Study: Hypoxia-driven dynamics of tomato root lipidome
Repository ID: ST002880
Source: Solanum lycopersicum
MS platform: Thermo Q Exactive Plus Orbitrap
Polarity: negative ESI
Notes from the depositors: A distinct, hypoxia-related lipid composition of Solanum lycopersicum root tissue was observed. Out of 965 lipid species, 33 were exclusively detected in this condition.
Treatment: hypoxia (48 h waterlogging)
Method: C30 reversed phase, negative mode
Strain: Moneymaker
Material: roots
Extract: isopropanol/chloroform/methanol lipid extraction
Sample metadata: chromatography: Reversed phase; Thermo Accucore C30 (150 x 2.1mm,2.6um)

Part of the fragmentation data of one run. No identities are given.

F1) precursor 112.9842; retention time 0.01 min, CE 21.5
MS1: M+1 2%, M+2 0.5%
low: 112.9842
high: 68.9942

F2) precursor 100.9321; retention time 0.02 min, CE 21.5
low: 99.9585, 100.8937, 100.9022, 100.9590, 100.9662
high: 99.9243, 100.9245, 100.9321

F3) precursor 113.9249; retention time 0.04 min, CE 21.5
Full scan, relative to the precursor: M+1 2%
low: 68.9942, 69.9975, 97.9299
high: 113.9249

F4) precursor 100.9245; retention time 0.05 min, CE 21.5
low: 70.0573, 70.0617
high: 100.9245

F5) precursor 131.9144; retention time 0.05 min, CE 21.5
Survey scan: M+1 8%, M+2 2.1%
low: 70.8105, 70.8147, 100.9320
mid: 99.9243
high: 115.9193

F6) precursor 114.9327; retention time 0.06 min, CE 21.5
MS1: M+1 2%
low: 68.9942, 71.0074, 71.0117, 76.0030, 97.9298
high: 99.9243, 114.9326

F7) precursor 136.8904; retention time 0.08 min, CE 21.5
low: 70.0992, 72.8936, 93.0329, 93.0443
mid: 70.0950
high: 136.8904

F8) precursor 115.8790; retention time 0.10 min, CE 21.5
mid: 70.3801
high: 99.9243

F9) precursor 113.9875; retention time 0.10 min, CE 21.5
low: 50.9984, 55.0080
high: 68.9942, 69.9976, 97.9298

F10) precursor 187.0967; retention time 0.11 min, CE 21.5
low: 55.0774, 98.1009, 99.9242, 109.8829, 129.9463
mid: 97.9299, 98.9374, 125.0959, 142.9277
high: 113.9249, 187.0968

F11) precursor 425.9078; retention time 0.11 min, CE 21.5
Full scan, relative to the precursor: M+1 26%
low: 56.8390, 63.2366, 66.6628, 66.7569, 102.7780, 107.1552, 117.3247, 325.0600
mid: 144.9225
high: 70.8802

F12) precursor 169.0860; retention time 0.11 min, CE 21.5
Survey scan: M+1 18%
low: 95.8933, 109.9361
mid: 169.0859
high: 125.0959, 134.8932

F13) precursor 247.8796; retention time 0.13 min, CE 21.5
low: 56.9179, 110.8855, 118.9228, 134.8935
high: 70.0138, 212.9101

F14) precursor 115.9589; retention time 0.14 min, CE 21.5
low: 115.9619
mid: 70.9614
high: 99.9243

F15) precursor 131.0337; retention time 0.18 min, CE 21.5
low: 59.0447, 85.0645, 109.0373
mid: 87.0437
high: 99.9243, 113.9249

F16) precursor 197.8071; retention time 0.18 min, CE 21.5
low: 63.9434, 160.8415
mid: 162.8381
high: 197.8074

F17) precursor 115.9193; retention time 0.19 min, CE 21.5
low: 99.9243
high: 115.9193

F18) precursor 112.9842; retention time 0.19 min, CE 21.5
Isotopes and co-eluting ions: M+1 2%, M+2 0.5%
low: 112.9842
high: 68.9942

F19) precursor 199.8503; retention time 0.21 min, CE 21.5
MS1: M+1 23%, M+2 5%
low: 99.9241
high: 199.8503

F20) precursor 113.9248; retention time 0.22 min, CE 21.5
low: 50.0187, 68.9942, 69.9976, 97.9300
high: 113.9248

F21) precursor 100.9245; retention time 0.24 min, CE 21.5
low: 82.9459
high: 100.9245

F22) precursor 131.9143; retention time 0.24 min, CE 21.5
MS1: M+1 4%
low: 70.8830, 100.9321
mid: 99.9242
high: 115.9193

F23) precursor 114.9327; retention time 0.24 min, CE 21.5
low: 68.9942, 71.0065, 71.0107, 96.9238, 97.9298
high: 99.9243, 114.9326

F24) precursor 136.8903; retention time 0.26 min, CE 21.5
low: 93.0332, 93.0442
high: 136.8905

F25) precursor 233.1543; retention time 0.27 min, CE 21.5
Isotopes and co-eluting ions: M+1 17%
low: 83.0490, 113.0239, 136.0811, 205.8647
high: 233.1544

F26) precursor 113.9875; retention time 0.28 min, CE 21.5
mid: 113.9875
high: 68.9942, 69.9976, 97.9297

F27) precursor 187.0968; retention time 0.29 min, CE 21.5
low: 53.0249, 99.9244, 142.9280
mid: 97.9299, 98.9376, 125.0958
high: 113.9248, 187.0969

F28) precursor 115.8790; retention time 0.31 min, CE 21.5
low: 115.8803
high: 99.9243

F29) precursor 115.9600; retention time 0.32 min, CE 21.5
mid: 69.4339
high: 99.9243

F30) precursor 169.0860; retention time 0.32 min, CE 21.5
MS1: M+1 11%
low: 56.9548, 71.0489
mid: 169.0855
high: 125.0958, 134.8931

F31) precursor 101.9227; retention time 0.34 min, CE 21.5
mid: 101.9227
high: 99.9243

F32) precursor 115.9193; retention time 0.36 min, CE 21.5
low: 99.9243
high: 115.9193

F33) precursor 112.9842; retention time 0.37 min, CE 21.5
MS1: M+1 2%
low: 112.9842
high: 68.9942

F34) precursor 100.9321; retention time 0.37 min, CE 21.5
low: 87.0828
high: 100.9321

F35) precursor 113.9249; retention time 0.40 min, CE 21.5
low: 97.9298
mid: 68.9943, 69.9976
high: 113.9248

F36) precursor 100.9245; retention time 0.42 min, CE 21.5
low: 100.8925
mid: 99.9243
high: 100.9245, 100.9321

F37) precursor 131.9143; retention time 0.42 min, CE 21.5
low: 70.8801, 70.8844, 100.9319
mid: 99.9243
high: 115.9193

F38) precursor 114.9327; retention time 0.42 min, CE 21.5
low: 68.9942, 71.0089, 97.9299
high: 99.9243, 114.9327

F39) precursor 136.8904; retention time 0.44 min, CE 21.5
low: 70.0285, 93.0328
high: 136.8905

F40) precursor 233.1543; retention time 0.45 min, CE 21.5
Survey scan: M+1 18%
low: 106.8532, 167.9346, 171.9428, 188.9412, 205.1440
high: 233.1542
